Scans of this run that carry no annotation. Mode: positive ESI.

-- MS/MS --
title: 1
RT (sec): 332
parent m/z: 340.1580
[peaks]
(133.0639,26)
(136.0809,11)
(137.0588,10)
(161.0607,12)
(162.0610,9)
(240.1032,100)
(251.1259,17)
(258.1128,77)
(260.1454,9)
(276.1725,9)
(277.1829,13)
(293.1804,19)
(294.1775,10)
(295.1493,8)

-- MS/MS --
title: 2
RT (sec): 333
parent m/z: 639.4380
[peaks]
(114.0913,26)
(341.2467,37)
(445.3269,21)
(453.8336,22)
(454.3340,46)
(510.3733,59)
(510.8882,23)
(557.9182,34)
(566.9191,60)
(567.4177,90)
(573.9078,26)
(630.4490,100)
(630.9512,83)
(631.4573,24)

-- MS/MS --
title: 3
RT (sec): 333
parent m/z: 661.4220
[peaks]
(384.1472,100)

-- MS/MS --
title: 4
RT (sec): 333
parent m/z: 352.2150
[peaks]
(101.0602,100)
(128.1086,19)
(188.1285,98)
(189.1320,8)
(279.1033,4)
(281.0463,27)
(283.0584,4)
(307.0986,13)
(308.1033,4)
(309.0808,9)
(316.1000,11)
(334.1096,30)
(335.0839,7)
(335.1056,14)

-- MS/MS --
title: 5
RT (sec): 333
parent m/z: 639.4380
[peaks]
(228.1598,42)
(341.2401,40)
(444.8290,36)
(454.3326,27)
(510.3784,58)
(510.8781,26)
(566.9075,35)
(566.9266,49)
(567.4149,76)
(573.9089,57)
(575.4440,31)
(630.4474,100)
(630.9539,95)
(631.4535,40)

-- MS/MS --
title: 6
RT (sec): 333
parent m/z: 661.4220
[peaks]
(599.8970,100)

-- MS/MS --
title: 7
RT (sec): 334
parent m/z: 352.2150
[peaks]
(101.0598,93)
(128.1080,31)
(188.1282,100)
(279.1015,12)
(281.0446,61)
(282.0484,9)
(283.0595,9)
(305.0795,20)
(306.0818,8)
(307.0961,43)
(309.0781,16)
(316.0941,11)
(334.1062,71)
(335.0942,41)

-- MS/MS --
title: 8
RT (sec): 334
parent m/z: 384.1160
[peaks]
(281.0453,5)
(305.0804,4)
(307.0962,13)
(316.0967,15)
(317.0998,2)
(334.1069,100)
(335.1017,34)
(336.0963,2)
(352.1176,24)
(353.1207,4)

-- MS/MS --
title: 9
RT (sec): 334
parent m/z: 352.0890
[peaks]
(101.0565,9)
(101.0622,22)
(188.1274,25)
(279.1011,11)
(281.0449,63)
(283.0620,16)
(305.0816,19)
(307.0967,52)
(309.0762,15)
(316.0970,28)
(317.0793,9)
(334.1068,100)
(335.0966,44)
(335.1150,10)

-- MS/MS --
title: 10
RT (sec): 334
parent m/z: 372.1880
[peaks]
(84.0440,28)
(102.0555,100)
(107.0447,11)
(107.0528,24)
(131.0578,6)
(149.0975,3)
(161.0967,4)
(196.1749,3)
(208.0990,39)
(209.0911,3)
(220.1716,5)
(266.1777,6)
(322.2597,3)
(355.2403,4)

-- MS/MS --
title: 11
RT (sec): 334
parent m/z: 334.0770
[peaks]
(170.1239,8)
(261.0926,12)
(264.0833,9)
(279.0997,38)
(279.1129,14)
(281.0453,78)
(289.0835,18)
(305.0761,22)
(305.0907,21)
(306.0955,8)
(307.0965,100)
(308.0989,11)
(316.0981,42)
(317.0865,45)

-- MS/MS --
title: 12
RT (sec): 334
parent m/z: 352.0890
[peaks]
(101.0617,16)
(188.1298,16)
(279.1014,7)
(281.0449,53)
(283.0622,12)
(305.0817,16)
(307.0965,43)
(309.0727,11)
(316.0984,22)
(317.0938,10)
(334.1081,100)
(335.0921,27)
(335.1115,14)
(336.0938,6)

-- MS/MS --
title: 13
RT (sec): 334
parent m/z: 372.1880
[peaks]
(84.0464,27)
(84.0511,11)
(102.0562,100)
(107.0493,25)
(109.0634,10)
(121.1017,6)
(157.0974,6)
(160.0878,9)
(208.0806,8)
(208.0987,47)
(208.1293,7)
(209.0979,10)
(220.1739,6)
(266.1747,11)

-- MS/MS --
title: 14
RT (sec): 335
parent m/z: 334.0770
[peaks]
(145.1043,8)
(261.0899,18)
(279.0658,7)
(279.1017,27)
(279.1153,10)
(281.0467,66)
(289.0780,8)
(289.0876,16)
(305.0830,51)
(307.0976,100)
(308.1030,16)
(316.0994,31)
(317.0829,21)
(317.0965,10)

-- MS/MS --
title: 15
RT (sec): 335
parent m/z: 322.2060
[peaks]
(95.0857,40)
(96.0888,3)
(97.0968,3)
(97.1054,11)
(109.0661,3)
(112.1102,4)
(122.0970,4)
(123.0813,10)
(140.1077,100)
(141.1119,7)
(158.1179,91)
(159.1191,3)
(159.1295,3)
(281.0479,6)

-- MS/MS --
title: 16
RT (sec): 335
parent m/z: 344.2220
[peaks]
(145.1010,3)
(157.1050,5)
(161.0959,8)
(161.1375,3)
(162.1302,3)
(170.1144,6)
(185.1329,28)
(202.1261,3)
(203.1105,17)
(203.1435,100)
(204.1483,12)
(220.1351,9)
(262.1792,7)
(263.1759,3)

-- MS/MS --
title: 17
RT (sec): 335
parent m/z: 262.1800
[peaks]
(91.0532,30)
(93.0697,45)
(95.0488,82)
(105.0708,67)
(107.0872,43)
(117.0706,36)
(119.0854,57)
(121.1000,36)
(130.0780,20)
(135.1159,18)
(145.1020,100)
(163.1106,34)
(163.1197,22)
(262.1792,23)

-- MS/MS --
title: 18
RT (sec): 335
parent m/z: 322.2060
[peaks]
(93.0711,2)
(95.0852,30)
(97.1009,10)
(112.1092,3)
(112.1191,2)
(122.0991,8)
(123.0803,6)
(140.1070,97)
(141.1087,5)
(158.1178,100)
(159.1159,3)

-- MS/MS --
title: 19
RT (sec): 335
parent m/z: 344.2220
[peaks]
(159.1159,4)
(161.0944,12)
(161.1384,4)
(170.1107,8)
(180.1045,4)
(185.1348,18)
(185.1494,4)
(186.1427,7)
(203.1056,14)
(203.1125,5)
(203.1436,100)
(204.1418,9)
(220.1342,5)
(262.1791,7)

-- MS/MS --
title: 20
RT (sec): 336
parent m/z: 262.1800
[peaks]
(91.0569,38)
(93.0695,47)
(93.0771,15)
(95.0498,78)
(105.0720,77)
(107.0879,40)
(117.0688,21)
(119.0856,47)
(121.1004,51)
(121.1080,19)
(130.0773,16)
(135.1180,23)
(145.1016,100)
(163.1111,43)

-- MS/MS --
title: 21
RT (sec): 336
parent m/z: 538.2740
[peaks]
(114.0895,88)
(324.7554,100)

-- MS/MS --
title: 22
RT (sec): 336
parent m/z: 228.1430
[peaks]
(146.0996,4)
(157.0803,5)
(171.1060,37)
(184.1113,5)
(185.1171,10)
(185.1273,8)
(186.1260,8)
(198.1270,25)
(199.1336,22)
(199.1431,12)
(200.1358,4)
(212.1442,42)
(213.1515,100)
(214.1535,6)

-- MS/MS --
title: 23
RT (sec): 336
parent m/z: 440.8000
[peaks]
(96.0807,8)
(100.1117,9)
(114.0913,100)
(131.1137,7)
(196.1738,12)
(209.1662,6)
(210.1512,15)
(213.1990,8)
(227.1778,14)
(228.1617,14)
(322.2438,8)
(323.2394,7)
(341.2423,6)
(436.3174,6)

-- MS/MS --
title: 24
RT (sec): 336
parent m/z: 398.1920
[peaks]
(84.0802,11)
(114.0922,19)
(194.1380,12)
(196.1706,8)
(216.1049,8)
(269.0617,9)
(276.7397,7)
(307.0992,70)
(308.0961,7)
(308.1157,14)
(348.1248,100)
(349.1302,13)
(366.1354,29)
(380.2434,7)

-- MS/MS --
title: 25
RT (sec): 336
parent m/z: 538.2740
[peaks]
(114.0916,85)
(533.7376,100)

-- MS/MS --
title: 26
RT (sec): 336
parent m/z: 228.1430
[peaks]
(171.1021,14)
(171.1118,17)
(172.1105,5)
(184.1084,3)
(185.1214,20)
(186.1255,8)
(198.1278,27)
(199.1299,12)
(199.1392,21)
(200.1433,7)
(212.1429,26)
(212.1580,9)
(213.1515,100)
(214.1568,19)

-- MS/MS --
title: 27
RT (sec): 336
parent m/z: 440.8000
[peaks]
(100.1119,5)
(114.0926,100)
(115.0946,7)
(131.1158,7)
(174.1530,8)
(196.1679,12)
(196.1783,9)
(209.1683,5)
(210.1497,16)
(227.1761,15)
(228.1599,12)
(266.2211,5)
(278.1520,10)
(397.3198,7)

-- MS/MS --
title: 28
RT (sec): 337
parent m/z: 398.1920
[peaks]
(114.0907,3)
(134.1019,4)
(212.1770,4)
(220.0872,4)
(257.1884,6)
(270.2007,5)
(307.0955,43)
(307.1183,4)
(308.0995,11)
(348.1273,100)
(349.1211,12)
(349.1367,9)
(366.1349,14)
(398.1884,4)

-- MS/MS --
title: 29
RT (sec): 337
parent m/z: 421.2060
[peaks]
(120.0663,44)
(163.1474,63)
(239.1470,64)
(241.1596,41)
(257.1528,42)
(267.1425,36)
(285.1479,37)
(330.2093,57)
(340.1918,52)
(358.2038,100)
(360.1826,36)
(378.1964,37)
(386.1966,100)
(403.2235,35)

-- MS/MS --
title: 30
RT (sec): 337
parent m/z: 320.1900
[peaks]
(93.0723,48)
(95.0886,90)
(110.0960,56)
(121.1017,100)
(131.0824,87)
(131.0925,53)
(135.1103,32)
(138.0905,38)
(146.1041,47)
(149.0607,28)
(149.0943,32)
(156.1058,58)
(190.0944,27)
(303.1654,30)

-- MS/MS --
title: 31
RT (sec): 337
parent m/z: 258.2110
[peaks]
(100.1125,88)
(101.1177,5)
(132.0710,2)
(142.1594,100)
(143.1623,11)
(183.1216,3)
(185.1075,3)
(188.1535,2)

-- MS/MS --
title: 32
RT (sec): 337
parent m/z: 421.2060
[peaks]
(102.0557,52)
(120.0670,58)
(130.0510,53)
(163.1490,45)
(236.0941,47)
(259.1291,59)
(267.1456,58)
(330.2105,91)
(358.2018,100)
(360.1776,91)
(378.2021,66)
(386.1970,99)
(403.2225,55)
(404.2040,60)

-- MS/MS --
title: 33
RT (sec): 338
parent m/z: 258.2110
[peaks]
(58.0681,4)
(58.0743,7)
(100.1121,100)
(101.1125,7)
(101.1187,4)
(142.1587,98)
(142.1729,16)
(143.1552,6)
(143.1673,6)
(169.0930,7)
(201.1214,5)
(214.0953,4)
(240.0793,4)
(244.1098,4)

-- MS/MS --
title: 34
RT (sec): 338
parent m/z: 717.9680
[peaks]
(717.9780,100)
(718.0758,1)
(718.2682,1)
(718.3110,1)
(718.3517,1)
(718.3989,1)

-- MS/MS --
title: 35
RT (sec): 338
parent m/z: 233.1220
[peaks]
(81.0685,28)
(91.0529,46)
(93.0697,31)
(105.0709,62)
(107.0863,24)
(109.1028,100)
(117.0749,29)
(129.0796,29)
(131.0856,76)
(135.1138,23)
(145.0934,22)
(145.1005,88)
(159.1143,30)
(187.1490,66)

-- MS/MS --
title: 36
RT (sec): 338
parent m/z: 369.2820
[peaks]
(100.1111,4)
(100.1178,5)
(114.0965,7)
(115.0950,3)
(131.0849,5)
(206.1169,7)
(206.1297,4)
(210.1853,71)
(211.1847,5)
(211.1963,8)
(227.2082,8)
(227.2166,4)
(309.2905,100)
(310.2964,17)

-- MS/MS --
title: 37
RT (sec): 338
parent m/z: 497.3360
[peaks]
(100.1144,16)
(114.0911,100)
(210.1534,48)
(213.1954,13)
(227.1811,30)
(228.1592,15)
(268.2094,46)
(268.2225,23)
(268.7241,26)
(279.2049,13)
(324.7559,38)
(326.2787,14)
(340.2660,18)
(341.2480,30)

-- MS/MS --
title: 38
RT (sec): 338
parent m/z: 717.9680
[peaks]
(717.9787,100)
(718.3270,1)
(718.3589,1)
(718.4130,1)

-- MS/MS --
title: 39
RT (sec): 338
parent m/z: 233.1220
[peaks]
(67.0555,59)
(93.0691,34)
(105.0684,61)
(107.0862,31)
(109.1007,68)
(109.1096,40)
(131.0883,29)
(133.1022,34)
(145.1014,100)
(145.1100,45)
(159.1138,47)
(187.1531,95)
(218.1000,33)
(219.1070,38)

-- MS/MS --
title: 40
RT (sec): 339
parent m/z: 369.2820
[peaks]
(114.0930,14)
(114.0980,5)
(121.0695,6)
(123.0459,5)
(131.0859,5)
(137.1019,5)
(166.1313,5)
(206.1158,7)
(206.1250,27)
(209.1745,4)
(210.1853,50)
(227.2130,14)
(309.2922,100)
(310.2947,18)

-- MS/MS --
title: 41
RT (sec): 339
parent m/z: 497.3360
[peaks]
(114.0912,100)
(197.1815,21)
(227.1768,28)
(228.1551,27)
(268.2108,42)
(268.2228,43)
(275.2029,17)
(322.2482,16)
(324.7633,19)
(333.2690,23)
(341.2407,17)
(368.3148,16)
(389.8129,16)
(497.3317,16)

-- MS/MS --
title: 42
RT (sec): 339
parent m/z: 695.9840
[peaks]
(114.0943,19)
(228.1568,15)
(341.2380,20)
(454.3403,17)
(510.3837,20)
(566.9218,23)
(567.4132,17)
(573.9045,17)
(623.4658,46)
(623.9583,38)
(630.4501,31)
(686.9941,100)
(687.4935,77)
(687.9953,30)

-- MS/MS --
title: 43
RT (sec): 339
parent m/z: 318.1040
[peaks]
(119.0879,15)
(163.1127,22)
(178.0869,100)
(179.0940,20)
(212.1060,18)
(217.0753,32)
(218.0838,56)
(226.1230,23)
(230.1210,17)
(246.1107,20)
(254.1172,27)
(272.1333,41)
(287.1145,26)
(288.1209,42)

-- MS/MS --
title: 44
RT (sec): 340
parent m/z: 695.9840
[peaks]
(210.1469,21)
(245.1900,16)
(341.2419,18)
(454.3315,16)
(510.8747,19)
(567.4244,23)
(623.4658,43)
(623.9581,31)
(630.4481,18)
(631.4503,23)
(686.9932,100)
(687.4805,44)
(687.5068,42)
(687.9871,31)

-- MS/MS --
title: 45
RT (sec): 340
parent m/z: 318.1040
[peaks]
(119.0862,20)
(156.1017,24)
(163.1087,18)
(178.0887,100)
(190.0869,17)
(217.1509,14)
(218.0757,18)
(218.0898,23)
(219.0961,12)
(242.1191,16)
(244.1298,18)
(272.1290,38)
(287.1153,27)
(288.1274,59)

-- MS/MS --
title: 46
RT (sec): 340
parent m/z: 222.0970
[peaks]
(165.0685,6)
(165.0802,3)
(166.0760,3)
(191.0721,3)
(192.0804,4)
(206.0969,15)
(207.1042,100)
(208.1078,11)

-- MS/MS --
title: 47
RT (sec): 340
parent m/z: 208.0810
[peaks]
(84.9603,26)
(152.0615,12)
(165.0703,22)
(166.0830,4)
(191.0742,8)
(192.0801,22)
(193.0885,100)
(194.0937,13)
(206.0959,5)

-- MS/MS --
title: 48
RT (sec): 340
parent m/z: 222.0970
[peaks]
(165.0718,7)
(166.0785,5)
(191.0743,3)
(192.0794,3)
(206.0964,15)
(207.1038,100)
(208.1075,7)

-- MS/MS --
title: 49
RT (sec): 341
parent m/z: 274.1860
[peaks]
(83.0889,13)
(105.0701,11)
(110.0979,5)
(112.1131,100)
(113.1190,5)
(143.0883,5)
(149.0386,4)
(156.0948,5)
(160.1227,5)
(163.1116,12)
(173.0981,4)
(187.1448,5)
(243.1273,4)
(247.0986,4)

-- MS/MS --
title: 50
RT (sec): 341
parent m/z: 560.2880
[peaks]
(560.2458,1)
(560.3090,100)
(560.3683,1)

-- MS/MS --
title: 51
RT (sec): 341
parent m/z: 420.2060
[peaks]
(94.0759,16)
(100.1132,33)
(114.0557,100)
(114.0941,24)
(115.0573,40)
(131.0832,17)
(195.1952,17)
(208.1468,16)
(220.1875,18)
(238.1433,37)
(256.1531,31)
(277.0824,26)
(339.0924,16)
(379.1717,16)

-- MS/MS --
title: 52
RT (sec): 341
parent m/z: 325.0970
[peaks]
(122.0577,57)
(148.1233,66)
(171.0563,60)
(196.1466,52)
(213.1971,55)
(213.2058,59)
(224.1162,57)
(233.0917,63)
(241.2167,76)
(251.0854,85)
(265.0966,83)
(265.1108,100)
(285.1187,87)
(297.0858,49)

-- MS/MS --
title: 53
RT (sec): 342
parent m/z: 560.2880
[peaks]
(114.0903,100)
(147.0790,73)
(149.1074,67)
(229.1761,59)
(349.1298,71)
(393.1694,69)
(410.2795,99)
(480.8556,64)
(542.2857,71)
(543.2463,66)
(543.2670,66)
(553.3950,70)

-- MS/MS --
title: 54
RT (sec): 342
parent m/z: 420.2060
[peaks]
(93.0686,33)
(100.1163,100)
(114.0513,37)
(114.0574,96)
(114.0933,38)
(115.0578,44)
(121.1019,35)
(245.2011,36)
(256.1485,26)
(256.1634,37)
(402.1930,28)
(403.1740,31)
(403.2057,61)
(412.2344,36)

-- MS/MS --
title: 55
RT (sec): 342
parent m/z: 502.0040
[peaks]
(114.0917,100)
(196.1697,18)
(210.1516,26)
(228.1590,31)
(268.2073,21)
(268.2178,36)
(268.7143,22)
(275.2068,18)
(276.7287,21)
(324.7574,39)
(333.2669,29)
(341.2422,20)
(435.3445,17)
(439.3658,36)

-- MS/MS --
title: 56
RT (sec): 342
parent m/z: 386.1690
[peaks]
(93.0743,5)
(116.0697,3)
(121.0292,3)
(131.0825,3)
(131.0890,4)
(131.0943,3)
(149.0242,100)
(149.0997,3)
(150.0293,5)
(203.1424,5)
(222.0768,63)
(222.1132,5)
(223.0810,7)
(345.1353,3)

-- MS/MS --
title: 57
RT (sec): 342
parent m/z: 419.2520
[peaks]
(100.1139,26)
(114.0555,100)
(114.0931,11)
(129.0762,11)
(156.0660,11)
(168.1019,11)
(204.1004,11)
(233.0813,39)
(254.1413,14)
(256.1488,22)
(258.1158,12)
(266.2039,15)
(363.3999,13)
(379.1711,18)

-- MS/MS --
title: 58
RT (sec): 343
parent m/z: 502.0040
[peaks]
(114.0914,100)
(155.1316,14)
(196.1708,19)
(210.1458,28)
(228.1591,33)
(268.2137,65)
(268.7140,19)
(276.7254,21)
(324.7563,21)
(325.2566,14)
(326.2800,17)
(341.2460,26)
(439.3663,17)
(446.3524,19)

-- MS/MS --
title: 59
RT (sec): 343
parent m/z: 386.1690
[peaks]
(93.0705,7)
(98.1059,5)
(119.0828,6)
(121.1015,9)
(139.0842,6)
(145.1009,9)
(149.0232,100)
(149.0944,6)
(150.0332,6)
(191.9788,5)
(222.0752,61)
(222.1086,13)
(222.1500,8)
(346.1732,5)

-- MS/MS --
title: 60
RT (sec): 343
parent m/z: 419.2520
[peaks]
(100.1175,48)
(114.0557,86)
(114.0945,44)
(131.0863,32)
(143.0746,33)
(220.1345,30)
(238.1435,31)
(256.1569,100)
(316.1311,35)
(342.1882,33)
(384.2286,37)
(401.2042,47)
(402.2450,34)
(402.2953,32)

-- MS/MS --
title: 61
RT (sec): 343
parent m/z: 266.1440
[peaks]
(107.0878,4)
(121.1033,3)
(123.1233,3)
(133.0670,3)
(161.0616,2)
(161.0921,3)
(161.0997,5)
(189.0914,32)
(205.1224,100)
(206.1245,16)

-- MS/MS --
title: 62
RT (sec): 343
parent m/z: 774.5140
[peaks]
(512.6660,1)
(774.5214,100)

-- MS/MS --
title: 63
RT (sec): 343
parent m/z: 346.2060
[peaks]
(84.0443,10)
(102.0549,16)
(108.0854,2)
(114.0991,3)
(119.0832,2)
(164.1074,3)
(166.1267,2)
(182.1214,7)
(184.1336,100)
(185.1353,8)
(205.0826,2)
(244.1339,7)
(329.1758,4)

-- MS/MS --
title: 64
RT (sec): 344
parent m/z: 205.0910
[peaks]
(91.0579,100)
(105.0669,76)
(105.0771,42)
(115.0558,64)
(117.0704,52)
(119.0851,45)
(121.0650,35)
(128.0617,83)
(133.0659,82)
(135.0467,41)
(143.0845,31)
(175.0780,29)
(189.0913,48)
(191.0815,43)

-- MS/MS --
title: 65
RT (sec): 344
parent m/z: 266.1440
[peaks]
(91.0538,5)
(105.0733,3)
(107.0839,6)
(119.0826,3)
(133.0633,3)
(147.1273,3)
(161.0957,10)
(161.1066,3)
(189.0922,49)
(190.0926,3)
(205.1218,100)
(206.1221,6)
(206.1319,3)
(248.1426,3)

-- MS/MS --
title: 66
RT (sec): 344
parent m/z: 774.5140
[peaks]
(774.0030,1)
(774.4221,2)
(774.5205,100)

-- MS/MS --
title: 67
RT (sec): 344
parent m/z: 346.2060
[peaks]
(84.0423,8)
(84.0475,5)
(102.0539,23)
(119.0844,10)
(131.0873,5)
(136.1191,5)
(182.1164,11)
(183.1248,4)
(184.1322,100)
(184.1407,29)
(185.1383,12)
(244.1344,10)
(259.0973,5)
(305.1397,6)

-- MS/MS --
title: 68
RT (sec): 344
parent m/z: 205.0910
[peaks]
(79.0616,37)
(91.0573,100)
(105.0732,98)
(115.0513,50)
(115.0589,35)
(117.0684,68)
(119.0844,28)
(128.0622,84)
(133.0670,63)
(135.0448,61)
(141.0727,35)
(147.0807,25)
(161.0902,27)
(192.0834,26)

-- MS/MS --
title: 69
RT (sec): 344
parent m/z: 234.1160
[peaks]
(70.0659,19)
(91.0533,47)
(93.0712,100)
(95.0861,29)
(98.0593,15)
(105.0691,39)
(105.0742,21)
(119.0869,29)
(133.1026,21)
(145.1041,16)
(160.1113,28)
(166.0874,20)
(206.1514,75)
(206.1615,68)

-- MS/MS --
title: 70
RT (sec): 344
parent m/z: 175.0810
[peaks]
(91.0521,10)
(91.0594,18)
(103.0571,10)
(105.0704,95)
(115.0551,13)
(116.0623,10)
(117.0726,17)
(119.0850,46)
(128.0610,9)
(129.0690,10)
(141.0707,49)
(142.0784,100)
(143.0844,12)
(157.0994,14)

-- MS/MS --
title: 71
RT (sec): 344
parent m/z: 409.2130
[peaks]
(89.0641,11)
(114.0908,9)
(115.0832,10)
(132.1006,11)
(138.0944,10)
(154.1219,47)
(172.1338,10)
(197.0536,14)
(215.0503,8)
(228.1580,28)
(228.1710,19)
(229.1430,10)
(237.1100,10)
(246.1720,100)

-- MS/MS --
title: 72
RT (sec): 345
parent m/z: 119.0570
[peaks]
(65.0393,13)
(65.0453,9)
(77.0389,66)
(78.0441,19)
(79.0576,5)
(91.0553,100)
(91.0609,26)
(92.0588,5)
(102.0484,7)
(103.0556,29)
(104.0613,13)
(115.0533,31)
(116.0584,5)
(117.0693,13)

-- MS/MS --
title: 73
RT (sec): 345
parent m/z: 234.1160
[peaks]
(91.0544,32)
(93.0697,84)
(93.0746,47)
(95.0843,22)
(98.0591,23)
(105.0685,18)
(117.0693,17)
(119.0885,48)
(137.0969,16)
(143.0838,15)
(145.1044,23)
(160.1142,27)
(164.1479,21)
(206.1540,100)

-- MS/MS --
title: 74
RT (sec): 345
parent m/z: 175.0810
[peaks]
(79.0563,5)
(91.0546,24)
(103.0546,7)
(105.0703,100)
(115.0539,14)
(117.0706,17)
(119.0860,45)
(128.0642,9)
(129.0688,10)
(141.0707,37)
(142.0777,99)
(143.0800,5)
(145.0645,6)
(157.0992,6)

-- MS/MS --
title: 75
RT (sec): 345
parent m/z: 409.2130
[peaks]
(114.0894,13)
(154.1199,22)
(154.1339,19)
(215.0530,39)
(215.0648,11)
(230.1451,9)
(246.1766,100)
(261.1322,9)
(263.0700,10)
(292.1143,11)
(349.1416,11)
(349.1761,9)
(349.1965,19)
(377.2922,9)

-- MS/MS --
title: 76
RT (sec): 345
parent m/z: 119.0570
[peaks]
(65.0381,20)
(77.0392,51)
(78.0430,13)
(78.0478,31)
(79.0550,6)
(91.0548,100)
(93.0783,3)
(103.0536,30)
(103.0595,16)
(104.0606,30)
(115.0540,23)
(115.0623,4)
(116.0550,3)
(117.0691,7)

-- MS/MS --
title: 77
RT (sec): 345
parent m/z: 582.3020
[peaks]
(445.3471,100)
(565.4362,75)

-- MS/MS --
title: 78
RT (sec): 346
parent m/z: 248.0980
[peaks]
(77.0404,5)
(79.0532,8)
(79.0596,3)
(83.0516,4)
(91.0585,4)
(105.0341,11)
(105.0703,5)
(119.0865,3)
(121.0277,13)
(123.0454,12)
(149.0239,100)
(150.0295,5)
(166.0498,43)
(218.1007,3)

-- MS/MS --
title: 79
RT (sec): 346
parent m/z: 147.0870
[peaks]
(77.0389,12)
(79.0562,12)
(91.0549,100)
(103.0565,40)
(104.0611,15)
(105.0639,9)
(105.0703,24)
(115.0532,36)
(116.0594,14)
(116.0675,18)
(117.0712,94)
(118.0734,11)
(119.0851,34)
(128.0645,8)

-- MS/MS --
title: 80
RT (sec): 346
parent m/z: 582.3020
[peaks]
(114.0920,49)
(165.0941,68)
(211.1549,54)
(215.0823,47)
(348.7270,48)
(398.2097,53)
(410.9674,48)
(444.1014,48)
(444.8475,51)
(453.3321,51)
(516.3671,55)
(551.8178,100)
(566.4227,87)

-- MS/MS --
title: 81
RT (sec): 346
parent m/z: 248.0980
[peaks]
(79.0537,10)
(83.0487,3)
(83.0837,3)
(105.0357,12)
(105.0703,4)
(119.0875,3)
(121.0292,21)
(123.0473,10)
(149.0243,100)
(150.0260,6)
(160.0905,3)
(166.0506,45)
(167.0517,4)
(189.1242,4)

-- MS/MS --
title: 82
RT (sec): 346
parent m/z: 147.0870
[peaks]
(77.0403,57)
(79.0571,10)
(91.0564,100)
(103.0517,21)
(103.0608,12)
(105.0700,38)
(115.0503,30)
(115.0568,58)
(116.0624,19)
(117.0700,96)
(119.0865,65)
(128.0652,13)
(130.0448,13)
(132.0545,16)

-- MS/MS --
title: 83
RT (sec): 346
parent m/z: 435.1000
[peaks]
(149.0237,15)
(171.0066,11)
(207.0653,28)
(208.0683,2)
(229.0477,100)
(230.0518,7)
(254.2136,3)

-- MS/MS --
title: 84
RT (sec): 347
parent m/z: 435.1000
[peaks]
(149.0241,17)
(150.0288,2)
(171.0059,11)
(207.0652,31)
(229.0473,100)
(230.0525,8)

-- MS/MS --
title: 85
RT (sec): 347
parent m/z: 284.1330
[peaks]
(91.0567,8)
(93.0702,16)
(146.0970,15)
(174.0926,21)
(177.0793,7)
(190.0867,100)
(191.0928,70)
(192.1021,97)
(193.1038,9)
(215.0943,9)
(216.1019,13)
(228.1017,19)
(229.1111,9)
(242.1169,11)

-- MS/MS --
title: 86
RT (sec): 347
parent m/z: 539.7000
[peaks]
(114.0907,100)
(210.1495,62)
(227.1752,33)
(228.1604,88)
(268.2118,42)
(276.7274,39)
(323.2420,36)
(324.7579,35)
(333.2664,29)
(340.2614,29)
(341.2383,34)
(389.8108,33)
(446.8561,28)
(491.3798,48)

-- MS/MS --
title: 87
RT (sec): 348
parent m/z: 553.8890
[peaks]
(114.0923,100)
(210.1545,20)
(227.1756,16)
(228.1620,34)
(268.2144,32)
(300.2679,16)
(340.2707,22)
(341.2400,40)
(445.3584,23)
(473.3653,16)
(481.3701,22)
(481.8719,38)
(482.3651,22)
(549.4147,22)

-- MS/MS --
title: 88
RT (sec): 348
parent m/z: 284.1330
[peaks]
(91.0548,6)
(93.0710,19)
(131.0734,6)
(144.0824,6)
(146.0978,8)
(174.0912,17)
(177.0816,6)
(190.0868,100)
(191.0947,60)
(192.1026,78)
(214.0867,6)
(215.0938,8)
(228.1042,16)
(242.1167,10)

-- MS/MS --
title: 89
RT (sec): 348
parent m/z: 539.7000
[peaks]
(114.0916,100)
(196.1788,21)
(210.1474,31)
(210.1554,31)
(228.1617,93)
(268.2123,50)
(276.7261,23)
(341.2492,58)
(367.9543,32)
(381.2982,29)
(390.3196,31)
(446.3516,31)
(446.8518,22)
(502.8921,38)

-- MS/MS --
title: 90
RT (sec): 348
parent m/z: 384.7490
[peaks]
(83.0835,4)
(100.1138,15)
(114.0919,100)
(115.0961,6)
(131.0919,4)
(138.1249,5)
(149.0910,4)
(196.1708,9)
(210.1479,5)
(222.1450,4)
(228.1554,5)
(228.1683,6)
(266.2130,6)
(379.2999,6)

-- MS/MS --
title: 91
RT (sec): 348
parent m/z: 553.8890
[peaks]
(114.0924,100)
(210.1550,21)
(228.1588,29)
(340.2588,28)
(341.2463,45)
(389.8060,25)
(397.2971,30)
(409.3327,26)
(416.3200,29)
(424.8292,35)
(425.3347,28)
(481.8704,34)
(545.4020,38)
(546.4025,39)

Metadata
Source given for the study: cover crops
Preparation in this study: Root exudates analyzed by UPLC coupled to Xevo G2-XS Q-TOF mass spectrometer in fast DDA mode.
This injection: material: root exudate
Study: CoverCrop RootExudates LCMS/MS DDA
